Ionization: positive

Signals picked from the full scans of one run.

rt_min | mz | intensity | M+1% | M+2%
11.46 | 130.965 | 2.5e1 | - | -
11.46 | 617.237 | 1.6e1 | - | -
11.47 | 571.249 | 1.8e1 | - | -
11.47 | 634.190 | 1.8e1 | - | -
11.47 | 602.262 | 9.1e0 | - | -
11.48 | 523.289 | 3.9e1 | - | -
11.48 | 158.003 | 1.4e1 | - | -
11.48 | 497.310 | 4.4e1 | - | -
11.48 | 259.209 | 1.1e1 | - | -
11.49 | 505.253 | 2.8e1 | - | -
11.49 | 300.979 | 9.1e0 | - | -
11.49 | 467.126 | 7.1e0 | - | -
11.50 | 261.223 | 5.1e1 | - | -
11.50 | 117.962 | 1.5e1 | - | -
11.50 | 309.019 | 8.1e0 | - | -
11.50 | 288.120 | 7.1e0 | - | -
11.50 | 567.206 | 7.1e0 | - | -
11.51 | 568.238 | 3.7e1 | - | -
11.51 | 544.287 | 1.0e1 | - | -
11.52 | 620.272 | 1.0e1 | - | -
11.53 | 355.271 | 1.6e1 | - | -
11.53 | 112.515 | 1.5e1 | - | -
11.53 | 140.967 | 1.3e1 | - | -
11.53 | 143.963 | 2.7e1 | - | -
11.53 | 286.126 | 1.5e1 | - | -
11.53 | 407.186 | 1.0e1 | - | -
11.53 | 100.018 | 7.8e0 | - | -
11.54 | 568.223 | 2.6e1 | - | -
11.54 | 158.004 | 1.3e1 | - | -
11.54 | 546.789 | 8.1e0 | - | -
11.54 | 311.036 | 7.5e0 | - | -
11.57 | 184.987 | 2.5e1 | - | -
11.57 | 992.597 | 7.1e0 | - | -
11.58 | 558.176 | 1.8e1 | - | -
11.58 | 482.315 | 1.3e1 | - | -
11.58 | 601.273 | 1.2e1 | - | -
11.58 | 199.991 | 6.1e0 | - | -
11.59 | 573.234 | 1.1e1 | - | -
11.59 | 141.001 | 1.5e1 | - | -
11.59 | 165.983 | 1.0e1 | - | -
11.60 | 141.965 | 4.5e1 | - | -
11.60 | 145.956 | 1.3e1 | - | -
11.61 | 469.236 | 5.6e1 | - | -
11.61 | 547.398 | 7.1e0 | - | -
11.62 | 488.254 | 3.3e1 | - | -
11.63 | 500.273 | 7.1e0 | - | -
11.64 | 560.387 | 2.2e1 | - | -
11.64 | 111.984 | 1.2e1 | - | -
11.64 | 100.013 | 1.0e1 | - | -
11.64 | 335.159 | 1.7e1 | - | -
11.64 | 560.180 | 1.5e1 | - | -
11.65 | 287.122 | 8.1e0 | - | -
11.65 | 543.305 | 7.1e0 | - | -
11.66 | 280.233 | 4.3e1 | - | -
11.66 | 130.969 | 2.8e1 | - | -
11.66 | 637.195 | 1.5e1 | - | -
11.66 | 412.210 | 1.3e1 | - | -
11.66 | 634.203 | 1.0e1 | - | -
11.66 | 171.992 | 8.1e0 | - | -
11.67 | 336.258 | 2.6e1 | - | -
11.67 | 223.991 | 9.1e0 | - | -
11.67 | 112.964 | 6.5e0 | - | -
11.68 | 454.298 | 2.6e1 | - | -
11.69 | 184.986 | 3.2e1 | - | -
11.69 | 141.957 | 3.0e1 | - | -
11.70 | 143.961 | 2.4e1 | - | -
11.70 | 571.238 | 1.0e1 | - | -
11.71 | 537.311 | 4.8e1 | - | -
11.71 | 635.195 | 1.8e1 | - | -
11.71 | 101.073 | 1.3e1 | - | -
11.71 | 145.950 | 1.2e1 | - | -
11.71 | 142.992 | 7.8e0 | - | -
11.72 | 169.982 | 9.1e0 | - | -
11.73 | 128.951 | 2.6e1 | - | -
11.74 | 165.986 | 1.6e1 | - | -
11.74 | 158.006 | 1.1e1 | - | -
11.75 | 489.260 | 6.1e1 | - | -
11.75 | 407.182 | 1.0e1 | - | -
11.75 | 113.965 | 4.0e1 | - | -
11.75 | 568.232 | 1.5e1 | - | -
11.75 | 223.994 | 1.2e1 | - | -
11.75 | 333.151 | 7.4e0 | - | -
11.76 | 433.239 | 4.6e1 | - | -
11.76 | 261.224 | 4.4e1 | - | -
11.76 | 112.518 | 1.8e1 | - | -
11.77 | 497.334 | 4.1e1 | - | -
11.78 | 337.279 | 4.6e1 | - | -
11.79 | 140.997 | 2.2e1 | - | -
11.79 | 253.054 | 1.0e1 | - | -
11.80 | 521.344 | 1.3e1 | - | -
11.80 | 529.273 | 1.1e1 | - | -
11.81 | 140.959 | 9.6e0 | - | -
11.81 | 139.992 | 4.5e1 | - | -
11.82 | 597.297 | 3.9e1 | 41 | -
11.82 | 143.959 | 3.0e1 | - | -
11.82 | 280.242 | 2.8e1 | - | -
11.82 | 586.457 | 1.2e1 | - | -
11.83 | 486.166 | 9.3e0 | - | -
11.85 | 125.962 | 9.1e0 | - | -
11.86 | 139.987 | 3.6e1 | - | -
11.86 | 137.966 | 1.0e1 | - | -
11.87 | 555.412 | 1.0e1 | - | -
11.87 | 529.253 | 7.1e0 | - | -
11.88 | 142.994 | 1.2e1 | - | -
11.88 | 503.359 | 1.1e1 | - | -
11.88 | 356.144 | 8.1e0 | - | -
11.89 | 241.892 | 1.8e1 | - | -
11.89 | 101.072 | 1.3e1 | - | -
11.89 | 534.377 | 1.1e1 | - | -
11.89 | 110.523 | 7.1e0 | - | -
11.90 | 597.314 | 2.1e1 | - | -
11.90 | 169.980 | 9.1e0 | - | -
11.90 | 337.152 | 7.9e0 | - | -
11.91 | 186.966 | 4.7e1 | - | -
11.91 | 184.988 | 3.8e1 | - | -
11.91 | 140.954 | 9.4e0 | - | -
11.92 | 446.307 | 2.4e1 | - | -
11.92 | 322.295 | 2.5e1 | - | -
11.92 | 151.104 | 1.0e1 | - | -
11.93 | 313.243 | 5.8e1 | - | -
11.93 | 482.399 | 1.3e1 | - | -
11.93 | 426.361 | 1.2e1 | - | -
11.93 | 356.150 | 8.1e0 | - | -
11.94 | 579.303 | 5.7e1 | - | -
11.94 | 490.340 | 1.2e1 | - | -
11.95 | 402.298 | 3.7e1 | - | -
11.96 | 415.304 | 4.3e1 | - | -
11.96 | 130.968 | 1.6e1 | - | -
11.96 | 486.387 | 1.4e1 | - | -
11.96 | 117.961 | 1.2e1 | - | -
11.97 | 158.006 | 1.7e1 | - | -
11.98 | 143.961 | 3.1e1 | - | -
11.98 | 182.973 | 3.1e1 | - | -
11.98 | 467.364 | 2.7e1 | - | -
11.98 | 577.379 | 7.1e0 | - | -
11.99 | 425.363 | 2.1e1 | - | -
11.99 | 112.519 | 1.6e1 | - | -
11.99 | 100.014 | 1.5e1 | - | -
12.00 | 158.962 | 5.9e1 | - | -
12.00 | 423.329 | 4.9e1 | - | -
12.00 | 489.341 | 3.2e1 | - | -
12.00 | 142.992 | 1.1e1 | - | -
12.00 | 158.001 | 1.0e1 | - | -
12.00 | 243.884 | 8.7e0 | - | -
12.01 | 113.966 | 4.0e1 | - | -
12.01 | 352.307 | 2.7e1 | - | -
12.01 | 128.952 | 2.2e1 | - | -
12.01 | 223.986 | 1.5e1 | - | -
12.02 | 597.306 | 3.8e1 | - | -
12.02 | 446.317 | 2.0e1 | - | -
12.02 | 522.295 | 2.0e1 | - | -
12.02 | 358.269 | 1.9e1 | - | -
12.02 | 395.336 | 7.1e0 | - | -
12.03 | 327.256 | 1.9e1 | - | -
12.03 | 507.260 | 1.6e1 | - | -
12.04 | 277.183 | 4.7e1 | - | -
12.04 | 100.011 | 1.0e1 | - | -
12.05 | 572.430 | 2.0e1 | - | -
12.05 | 533.363 | 1.8e1 | - | -
12.05 | 165.984 | 1.0e1 | - | -
12.06 | 110.016 | 2.7e1 | - | -
12.06 | 358.260 | 2.1e1 | - | -
12.06 | 518.308 | 1.3e1 | - | -
12.07 | 139.988 | 4.3e1 | - | -
12.07 | 416.313 | 2.0e1 | - | -
12.07 | 489.150 | 1.1e1 | - | -
12.07 | 275.634 | 8.1e0 | - | -
12.08 | 393.327 | 3.1e1 | - | -
12.08 | 532.397 | 1.7e1 | - | -
12.08 | 263.226 | 7.1e0 | - | -
12.08 | 433.236 | 4.5e1 | - | -
12.08 | 153.983 | 1.2e1 | - | -
12.08 | 296.136 | 1.2e1 | - | -
12.09 | 437.337 | 1.9e1 | - | -
12.09 | 577.394 | 1.7e1 | - | -
12.10 | 394.349 | 3.4e1 | - | -
12.10 | 533.380 | 2.3e1 | - | -
12.11 | 396.329 | 5.9e1 | - | -
12.12 | 459.334 | 2.4e1 | - | -
12.12 | 619.293 | 6.3e0 | - | -
12.13 | 165.989 | 1.1e1 | - | -
12.13 | 371.281 | 5.3e1 | - | -
12.13 | 528.409 | 3.7e1 | - | -
12.13 | 493.312 | 1.3e1 | - | -
12.13 | 598.292 | 1.1e1 | - | -
12.13 | 513.304 | 1.0e1 | - | -
12.14 | 111.521 | 4.2e1 | - | -
12.14 | 130.966 | 1.5e1 | - | -
12.14 | 124.962 | 7.1e0 | - | -
12.15 | 182.976 | 2.4e1 | - | -
12.15 | 322.296 | 1.8e1 | - | -
12.15 | 488.347 | 1.6e1 | - | -
12.15 | 458.348 | 1.1e1 | - | -
12.16 | 579.288 | 5.4e1 | - | -
12.16 | 414.310 | 8.1e0 | - | -
12.17 | 349.302 | 4.1e1 | - | -
12.17 | 140.998 | 2.3e1 | - | -
12.17 | 284.918 | 7.1e0 | - | -
12.18 | 143.965 | 3.1e1 | - | -
12.18 | 115.966 | 2.9e1 | - | -
12.18 | 467.367 | 2.0e1 | - | -
12.18 | 337.286 | 1.8e1 | - | -
12.18 | 533.363 | 1.3e1 | - | -
12.18 | 101.506 | 8.1e0 | - | -
12.19 | 158.965 | 5.8e1 | - | -
12.19 | 305.268 | 2.1e1 | - | -
12.19 | 381.344 | 2.1e1 | - | -
12.19 | 101.510 | 6.8e0 | - | -
12.20 | 379.303 | 6.1e1 | - | -
12.20 | 165.986 | 1.0e1 | - | -
12.20 | 117.968 | 1.0e1 | - | -
12.21 | 415.220 | 2.1e1 | - | -
12.22 | 396.334 | 5.9e1 | - | -
12.22 | 358.265 | 2.3e1 | - | -
12.22 | 113.016 | 2.2e1 | - | -
12.23 | 182.968 | 3.0e1 | - | -
12.24 | 371.288 | 3.8e1 | - | -
12.24 | 372.282 | 9.8e0 | - | -
12.24 | 436.276 | 8.1e0 | - | -
12.24 | 101.011 | 8.1e0 | - | -
12.24 | 455.306 | 4.3e1 | - | -
12.24 | 110.018 | 3.8e1 | - | -
12.24 | 143.964 | 3.4e1 | - | -
12.24 | 130.970 | 1.2e1 | - | -
12.24 | 137.969 | 1.0e1 | - | -
12.25 | 579.299 | 4.9e1 | 31 | -
12.26 | 112.517 | 2.2e1 | - | -
12.26 | 327.258 | 2.2e1 | - | -
12.27 | 169.988 | 7.1e0 | - | -
12.28 | 438.378 | 1.0e1 | - | -
12.28 | 101.504 | 6.5e0 | - | -
12.29 | 498.361 | 3.8e1 | - | -
12.29 | 112.516 | 2.4e1 | - | -
12.29 | 125.968 | 8.7e0 | - | -
12.30 | 350.324 | 1.9e1 | - | -
12.30 | 142.986 | 1.6e1 | - | -
12.30 | 437.348 | 8.1e0 | - | -
12.31 | 433.232 | 3.9e1 | - | -
12.31 | 415.226 | 2.6e1 | - | -
12.31 | 128.955 | 2.0e1 | - | -
12.31 | 241.883 | 2.0e1 | - | -
12.31 | 117.962 | 1.0e1 | - | -
12.31 | 110.517 | 7.0e0 | - | -
12.33 | 113.015 | 2.2e1 | - | -
12.33 | 101.508 | 7.7e0 | - | -
12.34 | 523.370 | 2.8e1 | - | -
12.34 | 349.292 | 2.0e1 | - | -
12.34 | 101.010 | 8.8e0 | - | -
12.34 | 159.966 | 7.1e0 | - | -
12.35 | 184.986 | 4.7e1 | - | -
12.35 | 101.070 | 1.3e1 | - | -
12.35 | 305.272 | 1.1e1 | - | -
12.35 | 114.013 | 8.8e0 | - | -
12.35 | 139.989 | 4.5e1 | - | -
12.36 | 480.308 | 3.0e1 | - | -
12.37 | 223.988 | 1.5e1 | - | -
12.37 | 103.957 | 7.1e0 | - | -
12.37 | 444.338 | 7.1e0 | - | -
12.38 | 113.016 | 3.2e1 | - | -
12.40 | 282.911 | 7.1e0 | - | -
12.41 | 111.520 | 4.6e1 | - | -
12.41 | 480.316 | 3.6e1 | - | -
12.41 | 140.995 | 2.3e1 | - | -
12.41 | 101.010 | 9.1e0 | - | -
12.43 | 241.887 | 2.1e1 | - | -
12.43 | 518.371 | 9.1e0 | - | -
12.44 | 128.950 | 2.2e1 | - | -
12.44 | 101.510 | 1.1e1 | - | -
12.45 | 130.971 | 1.2e1 | - | -
12.46 | 158.005 | 1.2e1 | - | -
12.46 | 245.889 | 1.0e1 | - | -
12.47 | 556.441 | 2.5e1 | - | -
12.47 | 112.519 | 2.2e1 | - | -
12.48 | 141.968 | 4.7e1 | - | -
12.50 | 144.988 | 1.1e1 | - | -
12.51 | 429.312 | 1.4e1 | - | -
12.51 | 142.971 | 7.1e0 | - | -
12.52 | 143.959 | 4.6e1 | - | -
12.52 | 149.025 | 2.6e1 | - | -
12.52 | 130.965 | 1.4e1 | - | -
12.52 | 111.980 | 1.2e1 | - | -
12.52 | 335.264 | 2.2e1 | - | -
12.53 | 158.965 | 4.8e1 | - | -
12.53 | 512.422 | 3.9e1 | - | -
12.53 | 186.973 | 3.1e1 | - | -
12.53 | 101.013 | 9.1e0 | - | -
12.54 | 512.416 | 3.7e1 | - | -
12.54 | 279.159 | 1.1e1 | - | -
12.55 | 154.970 | 1.6e1 | - | -
12.56 | 158.000 | 1.2e1 | - | -
12.56 | 430.326 | 8.1e0 | - | -
12.57 | 243.884 | 2.0e1 | - | -
12.57 | 340.356 | 7.1e0 | - | -
12.57 | 468.385 | 3.5e1 | - | -
12.58 | 184.986 | 4.2e1 | - | -
12.58 | 394.360 | 1.3e1 | - | -
12.59 | 112.517 | 2.4e1 | - | -
12.59 | 165.990 | 1.7e1 | - | -
12.59 | 482.409 | 1.4e1 | - | -
12.60 | 512.409 | 4.0e1 | - | -
12.60 | 474.341 | 1.3e1 | - | -
12.60 | 561.397 | 1.2e1 | - | -
12.60 | 100.010 | 1.1e1 | - | -
12.61 | 117.962 | 1.5e1 | - | -
12.62 | 141.959 | 5.0e1 | - | -
12.62 | 600.472 | 1.2e1 | - | -
12.62 | 480.309 | 1.1e1 | - | -
12.63 | 335.266 | 2.9e1 | - | -
12.63 | 140.996 | 2.7e1 | - | -
12.63 | 407.342 | 2.6e1 | - | -
12.63 | 556.447 | 2.2e1 | - | -
12.63 | 223.992 | 2.0e1 | - | -
12.63 | 101.073 | 1.2e1 | - | -
12.63 | 539.421 | 9.1e0 | - | -
12.64 | 468.392 | 4.7e1 | - | -
12.66 | 473.337 | 5.6e1 | - | -
12.66 | 408.350 | 1.2e1 | - | -
12.67 | 556.436 | 2.1e1 | - | -
12.67 | 469.389 | 1.3e1 | - | -
12.67 | 142.988 | 1.2e1 | - | -
12.68 | 101.008 | 8.1e0 | - | -
12.68 | 509.281 | 3.9e1 | - | -
12.68 | 128.952 | 1.7e1 | - | -
12.68 | 101.509 | 1.1e1 | - | -
12.68 | 124.963 | 8.1e0 | - | -
12.69 | 139.989 | 5.2e1 | - | -
12.69 | 114.015 | 7.1e0 | - | -
12.70 | 158.961 | 5.4e1 | - | -
12.70 | 143.958 | 4.3e1 | - | -
12.70 | 241.889 | 2.2e1 | - | -
12.71 | 184.989 | 4.7e1 | - | -
12.71 | 165.984 | 1.3e1 | - | -
12.71 | 153.968 | 9.1e0 | - | -
12.72 | 101.066 | 1.4e1 | - | -
12.73 | 491.272 | 2.0e1 | - | -
12.74 | 385.293 | 3.0e1 | - | -
12.74 | 512.418 | 2.8e1 | - | -
12.74 | 158.003 | 1.2e1 | - | -
12.74 | 245.880 | 9.1e0 | - | -
12.74 | 101.013 | 8.2e0 | - | -
12.74 | 258.890 | 8.1e0 | - | -
12.74 | 223.989 | 2.5e1 | - | -
12.74 | 145.954 | 2.3e1 | - | -
12.75 | 424.368 | 4.1e1 | - | -
12.75 | 468.390 | 3.6e1 | - | -
12.77 | 335.257 | 2.1e1 | - | -
12.77 | 451.370 | 1.8e1 | - | -
12.79 | 363.313 | 2.9e1 | - | -
12.79 | 140.998 | 2.6e1 | - | -
12.79 | 364.318 | 1.5e1 | - | -
12.79 | 112.516 | 2.8e1 | - | -
12.79 | 115.965 | 2.7e1 | - | -
12.79 | 313.915 | 7.1e0 | - | -
12.81 | 186.979 | 3.3e1 | - | -
12.81 | 241.888 | 2.6e1 | - | -
12.81 | 491.295 | 2.0e1 | - | -
12.82 | 158.965 | 4.5e1 | - | -
12.82 | 101.012 | 7.9e0 | - | -
12.84 | 143.961 | 4.7e1 | - | -
12.85 | 140.994 | 3.3e1 | - | -
12.85 | 158.002 | 1.3e1 | - | -
12.86 | 284.915 | 1.3e1 | - | -
12.87 | 158.959 | 4.4e1 | - | -
12.87 | 112.519 | 3.0e1 | - | -
12.88 | 113.966 | 3.1e1 | - | -
12.88 | 100.013 | 1.8e1 | - | -
12.89 | 385.297 | 3.9e1 | - | -
12.89 | 115.962 | 2.2e1 | - | -
12.89 | 144.986 | 9.1e0 | - | -
12.90 | 149.017 | 7.1e0 | - | -
12.91 | 128.950 | 1.7e1 | - | -
12.92 | 570.450 | 1.5e1 | - | -
12.93 | 101.509 | 1.3e1 | - | -
12.93 | 130.013 | 7.1e0 | - | -
12.94 | 143.963 | 4.5e1 | - | -
12.94 | 873.496 | 1.4e1 | - | -
12.94 | 565.212 | 1.0e1 | - | -
12.95 | 408.366 | 2.1e1 | - | -
12.95 | 130.967 | 1.0e1 | - | -
12.96 | 184.987 | 5.1e1 | - | -
12.96 | 128.955 | 1.5e1 | - | -
12.96 | 117.961 | 1.0e1 | - | -
12.96 | 509.289 | 3.4e1 | - | -
12.96 | 340.370 | 9.1e0 | - | -
12.96 | 178.995 | 6.7e0 | - | -
12.97 | 341.266 | 2.5e1 | - | -
12.97 | 531.405 | 1.9e1 | - | -
12.97 | 145.959 | 1.5e1 | - | -
12.98 | 335.257 | 1.3e1 | - | -
12.98 | 380.345 | 7.1e0 | - | -
12.99 | 140.997 | 3.5e1 | - | -
12.99 | 491.169 | 2.0e1 | - | -
12.99 | 873.511 | 1.8e1 | - | -
13.00 | 591.094 | 9.1e0 | - | -
13.01 | 124.961 | 7.1e0 | - | -
13.01 | 418.246 | 2.1e1 | - | -
13.01 | 243.882 | 2.1e1 | - | -
13.01 | 140.957 | 1.1e1 | - | -
13.01 | 451.346 | 7.1e0 | - | -
13.01 | 452.388 | 7.1e0 | - | -
